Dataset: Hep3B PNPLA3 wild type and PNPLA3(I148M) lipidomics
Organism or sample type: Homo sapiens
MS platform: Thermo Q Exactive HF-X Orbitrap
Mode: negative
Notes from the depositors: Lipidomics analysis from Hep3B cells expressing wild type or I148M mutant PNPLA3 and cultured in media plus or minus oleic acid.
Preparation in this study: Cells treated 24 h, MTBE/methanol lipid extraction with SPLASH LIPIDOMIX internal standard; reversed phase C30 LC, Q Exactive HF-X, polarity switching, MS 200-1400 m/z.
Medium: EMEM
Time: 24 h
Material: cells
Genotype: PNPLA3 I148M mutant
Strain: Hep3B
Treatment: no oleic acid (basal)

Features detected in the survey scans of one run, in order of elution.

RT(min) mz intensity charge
19.27 566.5599 9.0e4 -
19.27 1542.9685 6.5e4 1
19.27 862.6857 6.0e4 1
19.27 1609.9500 4.9e4 1
19.27 708.6890 4.4e4 -
19.28 1294.1257 6.1e4 1
19.28 744.5978 5.2e4 -
19.30 249.0287 5.1e4 -
19.31 1413.9788 8.9e4 -
19.35 1414.9825 7.8e4 1
19.37 1439.9944 1.2e5 1
19.37 1478.0099 9.1e4 1
19.38 248.9318 3.6e4 -
19.41 822.7568 6.4e4 1
19.41 848.7712 6.1e4 -
19.43 297.0591 4.8e4 -
19.49 1592.3749 5.4e4 1
19.50 770.5743 4.0e4 -
19.52 995.8763 1.8e5 1
19.52 1375.9635 1.1e5 1
19.53 1401.9785 2.4e5 1
19.53 1063.8628 6.3e4 1
19.58 715.6132 9.1e4 -
19.58 1013.8261 5.2e4 -
19.59 1454.0101 3.3e5 1
19.59 1517.9606 3.7e4 -
19.62 1476.9951 6.2e4 -
19.63 874.7883 5.2e4 -
19.65 214.4673 8.0e4 -
19.65 1457.0191 5.9e4 -
19.65 272.0194 4.5e4 -
19.65 463.8956 3.5e4 -
19.66 374.9065 1.5e5 -
19.66 538.9595 1.1e5 -
19.66 248.9691 1.1e5 -
19.66 333.9381 7.4e4 -
19.66 248.9925 6.6e4 -
19.66 368.8893 6.5e4 -
19.66 248.9358 6.3e4 -
19.66 296.8923 5.5e4 -
19.66 506.9818 5.1e4 -
19.66 265.9505 4.4e4 -
19.66 266.9322 3.8e4 -
19.66 390.8808 3.7e4 -
19.68 378.9183 3.3e5 -
19.68 848.7718 3.0e5 1
19.68 446.9058 2.3e5 -
19.68 248.8850 1.6e5 -
19.68 514.8928 1.5e5 -
19.68 332.9218 1.4e5 -
19.68 362.9412 1.1e5 -
19.68 250.1084 1.0e5 -
19.68 247.8198 9.5e4 -
19.68 248.9405 8.5e4 -
19.68 359.0707 7.9e4 -
19.68 580.5756 6.9e4 -
19.68 436.8767 5.9e4 -
19.68 394.8922 5.6e4 -
19.68 376.9036 4.8e4 -
19.68 308.9159 4.6e4 -
19.68 402.8845 4.3e4 -
19.68 440.8885 4.1e4 -
19.68 371.9010 3.9e4 -
19.68 572.8533 3.6e4 -
19.69 306.9190 1.6e5 -
19.69 400.9091 1.4e5 -
19.69 214.4649 9.1e4 -
19.69 404.9294 7.7e4 -
19.69 386.9396 6.4e4 -
19.69 330.9934 5.4e4 -
19.69 369.9647 4.8e4 -
19.69 464.9549 4.6e4 -
19.69 918.7172 4.0e4 -
19.69 392.9560 3.8e4 -
19.69 395.9083 3.8e4 -
19.69 944.7336 3.7e4 -
19.69 268.9543 3.5e4 -
19.71 248.9843 6.4e4 -
19.71 401.9252 5.8e4 -
19.71 462.8796 5.3e4 -
19.71 300.9017 4.9e4 -
19.71 458.8675 4.5e4 -
19.71 291.0335 4.2e4 -
19.71 530.8677 3.9e4 -
19.71 520.8867 3.5e4 -
19.72 430.0690 9.6e4 -
19.72 430.9287 6.8e4 -
19.72 597.5459 5.2e4 -
19.72 248.9267 4.2e4 -
19.72 299.2591 3.8e4 -
19.72 257.1760 3.7e4 -
19.74 348.9540 1.2e5 -
19.74 578.8689 6.2e4 -
19.74 271.2281 3.7e4 -
19.75 674.9342 4.5e4 -
19.77 556.8805 6.5e4 -
19.77 646.8563 4.4e4 -
19.80 604.8717 6.0e4 -
19.80 688.9574 4.0e4 -
19.81 1294.1258 1.2e5 1
19.81 692.8558 4.1e4 -
19.81 582.5308 3.9e4 -
19.81 311.2229 3.5e4 -
19.82 653.6081 3.5e4 -
19.85 581.1378 4.1e4 -
19.85 738.5829 3.7e4 -
19.87 813.5977 3.6e5 1
19.87 859.5874 1.1e5 -
19.87 215.1284 4.2e4 -
19.87 742.6324 4.2e4 -
19.88 793.6290 1.2e5 -
19.88 798.6057 1.0e5 1
19.88 777.6336 4.0e4 -
19.88 843.5921 4.0e4 -
19.90 1007.8972 4.6e4 -
19.90 757.6465 4.4e4 -
19.90 625.5768 3.8e4 -
19.91 639.5933 1.0e5 1
19.91 714.6236 4.1e4 -
19.93 555.4985 2.8e5 1
19.93 1431.0135 9.6e4 1
19.93 462.8801 4.6e4 -
19.93 486.4227 4.3e4 -
19.93 329.2332 3.8e4 -
19.94 1403.9946 2.4e5 1
19.94 588.8976 1.6e5 -
19.94 248.8902 1.5e5 -
19.94 367.9605 6.1e4 -
19.94 624.8681 6.0e4 -
19.94 273.9804 5.5e4 -
19.94 401.9253 5.3e4 -
19.94 285.0314 4.1e4 -
19.94 232.9145 3.7e4 -
19.96 443.0618 4.7e4 -
19.96 504.8656 4.7e4 -
19.96 650.8680 4.2e4 -
19.96 1377.9786 3.9e4 1
19.96 390.8809 3.8e4 -
19.96 240.9284 3.8e4 -
19.96 369.3376 3.8e4 -
19.97 583.5302 2.1e5 -
19.97 470.9721 1.2e5 -
19.97 1430.0095 1.2e5 -
19.97 352.9879 5.0e4 -
19.97 453.9262 4.1e4 -
19.97 621.4752 3.7e4 -
19.99 442.8937 9.8e4 -
19.99 582.8803 8.2e4 -
19.99 1457.0280 7.0e4 -
19.99 469.9132 6.2e4 -
19.99 248.9358 5.9e4 -
19.99 522.9144 5.8e4 -
19.99 404.9292 5.3e4 -
19.99 651.6297 4.2e4 -
19.99 288.1397 3.9e4 -
19.99 243.1600 3.6e4 -
20.00 656.8852 1.4e5 -
20.00 510.8814 7.9e4 -
20.00 457.0776 4.0e4 -
20.03 657.4741 4.4e4 -
20.05 594.5912 9.0e4 -
20.05 815.6044 6.9e4 -
20.06 607.6037 1.3e5 -
20.06 860.5904 6.0e4 -
20.06 777.6338 4.6e4 1
20.06 843.5928 4.0e4 1
20.06 738.5831 3.9e4 -
20.08 797.6026 2.0e5 -
20.08 769.5709 3.8e4 -
20.09 763.6045 5.8e4 -
20.10 668.6269 3.8e4 -
20.12 612.5640 7.7e4 -
20.12 606.9477 6.6e4 -
20.12 572.9242 5.3e4 -
20.12 640.9114 4.4e4 -
20.12 529.4722 3.7e4 -
20.13 504.9364 3.0e5 -
20.13 274.9766 1.7e5 -
20.13 536.8838 1.6e5 -
20.13 333.9380 6.8e4 -
20.13 540.9053 5.4e4 -
20.13 410.9514 5.0e4 -
20.13 229.9370 3.7e4 -
20.15 385.9388 2.1e5 -
20.15 468.8962 1.2e5 -
20.15 436.9494 9.6e4 -
20.15 248.8925 8.1e4 -
20.15 488.8932 6.7e4 -
20.15 457.3884 5.9e4 -
20.15 435.8940 5.0e4 -
20.15 376.9037 4.4e4 -
20.15 772.9581 4.4e4 -
20.15 240.9285 4.2e4 -
20.15 709.1631 3.9e4 -
20.15 460.1187 3.7e4 -
20.16 249.0329 1.9e5 -
20.16 593.5879 1.8e5 -
20.16 298.9572 4.4e4 -
20.16 482.3359 3.5e4 -
20.18 248.9795 9.2e4 -
20.18 214.4629 7.2e4 -
20.18 357.0112 6.2e4 -
20.18 776.5451 4.3e4 -
20.18 356.1439 4.3e4 -
20.18 396.8909 3.9e4 -
20.19 362.9412 1.4e5 -
20.19 211.0972 7.3e4 -
20.19 236.1052 7.1e4 -
20.19 925.7507 7.0e4 1
20.19 608.6070 5.9e4 -
20.19 951.7663 4.7e4 1
20.19 288.9364 4.6e4 -
20.19 285.9085 4.3e4 -
20.19 248.9274 4.2e4 -
20.19 542.4861 3.9e4 -
20.21 901.7506 1.9e5 1
20.21 266.9323 6.4e4 -
20.21 207.0883 6.3e4 -
20.21 210.9688 3.6e4 -
20.22 225.0073 8.0e4 -
20.22 268.9543 4.1e4 -
20.24 849.7190 3.6e5 1
20.24 226.9656 2.5e5 1
20.24 215.0045 5.6e4 -
20.24 224.9988 3.8e4 -
20.24 243.9467 3.8e4 -
20.25 249.0293 1.5e5 -
20.25 404.9291 1.1e5 -
20.25 336.9416 8.4e4 -
20.25 401.0826 3.9e4 -
20.25 291.1603 3.6e4 -
20.27 927.7656 8.1e4 1
20.27 429.1506 7.1e4 -
20.27 761.6046 3.8e4 -
20.28 372.9014 4.1e4 -
20.30 248.9482 2.1e5 -
20.30 240.9284 6.5e4 -
20.30 371.9010 5.3e4 -
20.30 328.9037 4.2e4 -
20.30 300.9200 3.9e4 -
20.31 378.9182 3.7e5 -
20.31 248.9450 2.8e5 -
20.31 204.9700 1.9e5 -
20.31 248.8846 1.8e5 -
20.31 334.9972 1.6e5 -
20.31 332.9219 1.6e5 -
20.31 317.9512 7.8e4 -
20.31 407.1685 7.2e4 -
20.31 330.9934 5.9e4 -
20.31 221.1543 5.2e4 -
20.31 394.8919 4.8e4 -
20.31 248.7131 4.8e4 -
20.31 440.8891 4.5e4 -
20.31 719.7291 4.0e4 -
20.31 249.2048 3.6e4 -
20.33 446.9057 1.9e5 -
20.33 238.9316 1.7e5 -
20.33 402.9846 1.6e5 -
20.33 303.9135 5.0e4 -
20.33 226.9847 3.7e4 -
20.34 374.9066 1.5e5 -
20.34 400.9092 1.5e5 -
20.34 214.4645 9.5e4 -
20.34 234.9292 8.8e4 -
20.34 265.9506 5.2e4 -
20.34 454.9270 3.6e4 -
20.36 582.8805 8.1e4 -
20.36 401.9255 6.8e4 -
20.36 368.8893 6.1e4 -
20.36 930.8508 3.9e4 -
20.36 504.8651 3.9e4 -
20.36 212.9646 3.8e4 -
20.37 386.9398 6.4e4 -
20.37 624.8680 6.0e4 -
20.37 418.9585 3.9e4 -
20.39 674.9345 4.7e4 -
20.39 546.9264 4.1e4 -
20.40 604.8717 6.4e4 -
20.40 859.5870 6.3e4 1
20.40 1432.0267 4.2e4 -
20.42 556.8807 6.0e4 -
20.43 442.8940 1.2e5 -
20.43 248.9319 6.2e4 -
20.43 469.9131 5.5e4 -
20.43 672.8594 4.5e4 -
20.43 390.8808 3.6e4 -
20.43 528.9309 3.5e4 -
20.45 514.8929 1.3e5 -
20.45 436.8769 5.0e4 -
20.45 526.8549 4.1e4 -
20.45 396.9677 3.9e4 -
20.46 504.9364 3.8e5 -
20.46 286.0268 2.0e5 -
20.46 306.9190 2.0e5 -
20.46 536.8839 1.8e5 -
20.46 510.8812 9.3e4 -
20.46 367.9607 6.2e4 -
20.46 503.9358 5.2e4 -
20.46 285.0315 4.3e4 -
20.46 714.6238 4.2e4 -
20.46 532.9422 3.9e4 -
20.46 530.8674 3.6e4 -
20.46 420.9052 3.5e4 -
20.48 639.5928 1.1e5 -
20.48 248.9844 8.5e4 -
20.48 636.6383 8.1e4 -
20.48 472.9170 5.7e4 -
20.48 273.9804 4.9e4 -
20.48 625.5767 4.4e4 -
20.49 470.9720 1.2e5 -
20.49 248.9761 1.0e5 -
20.49 584.5328 9.9e4 -
20.49 443.0618 4.8e4 -
20.49 444.8909 4.2e4 -
20.49 330.0360 3.8e4 -
20.51 352.9879 6.2e4 -
20.51 488.8935 5.0e4 -
20.51 575.4346 3.5e4 -
20.52 376.9036 6.8e4 -
20.52 572.8534 4.6e4 -
20.52 505.9394 4.3e4 -
20.54 274.9766 2.0e5 -
20.54 656.8852 1.7e5 -
20.54 611.5620 1.5e5 -
20.54 513.4513 8.8e4 -
20.54 715.6133 7.5e4 -
20.54 667.6237 6.6e4 -
20.54 645.1503 4.5e4 -
20.55 621.6194 1.6e5 1
20.55 797.6026 1.2e5 -
20.55 436.9493 1.0e5 -
20.55 719.5865 5.4e4 -
20.55 724.8730 4.3e4 -
20.55 723.6862 4.1e4 -
20.55 458.8676 3.6e4 -
20.57 527.4668 3.5e5 1
20.57 813.5979 2.4e5 1
20.57 735.5814 1.8e5 1
20.57 635.6349 1.2e5 -
20.57 500.4386 1.0e5 -
20.57 762.6015 9.0e4 1
20.57 609.5583 9.0e4 1
20.57 572.9243 7.1e4 -
20.57 695.6546 6.5e4 -
20.57 249.0272 5.9e4 -
20.57 859.5878 5.3e4 1
20.57 597.5457 5.2e4 -
20.57 410.9514 4.7e4 -
20.57 392.9561 4.4e4 -
20.58 793.6285 8.6e4 1
20.58 956.8656 7.1e4 1
20.58 522.9143 6.9e4 -
20.58 460.9433 4.9e4 -
20.58 761.6048 4.3e4 -
20.58 364.8787 3.9e4 -
20.58 692.8554 3.8e4 -
20.60 606.9472 7.5e4 -
20.60 930.8490 7.0e4 1
20.60 578.8689 6.4e4 -
20.60 668.6266 5.0e4 -
20.60 582.5308 3.8e4 -
20.60 373.0495 3.7e4 -
20.61 588.8976 1.7e5 -
20.61 538.9596 1.1e5 -
20.61 798.6059 7.2e4 -
20.61 650.8683 5.2e4 -
20.61 540.9052 3.5e4 -
20.61 815.6045 3.5e4 -
20.63 468.8965 1.1e5 -
20.63 296.8924 5.8e4 -
20.63 932.8632 4.7e4 -
20.64 333.9379 8.7e4 -
20.64 430.0691 8.2e4 -
20.64 308.9159 6.2e4 -
20.64 464.9549 5.4e4 -
20.64 215.1284 4.6e4 -
20.64 216.9806 3.5e4 -
20.66 249.0330 2.2e5 -
20.66 248.9756 1.3e5 -
20.66 649.6506 1.2e5 -
20.66 248.9797 8.9e4 -
20.66 248.9360 8.7e4 -
20.66 249.2053 4.3e4 -
20.66 369.3372 4.0e4 -
20.67 953.7817 6.0e4 1
20.67 581.1381 4.7e4 -
20.67 330.9933 4.4e4 -
20.67 904.8293 4.4e4 -
20.69 929.7818 2.1e5 1
20.70 927.7662 6.9e4 -
20.71 893.7368 5.7e4 1
20.71 229.1442 3.5e4 -
20.73 293.1759 2.8e5 -
20.73 336.9416 1.0e5 -
20.73 242.1760 5.0e4 -
20.73 217.0002 4.2e4 -
20.74 225.0072 9.6e4 -
20.74 215.0046 6.7e4 -
20.74 867.7214 4.5e4 1
20.74 257.0518 4.3e4 -
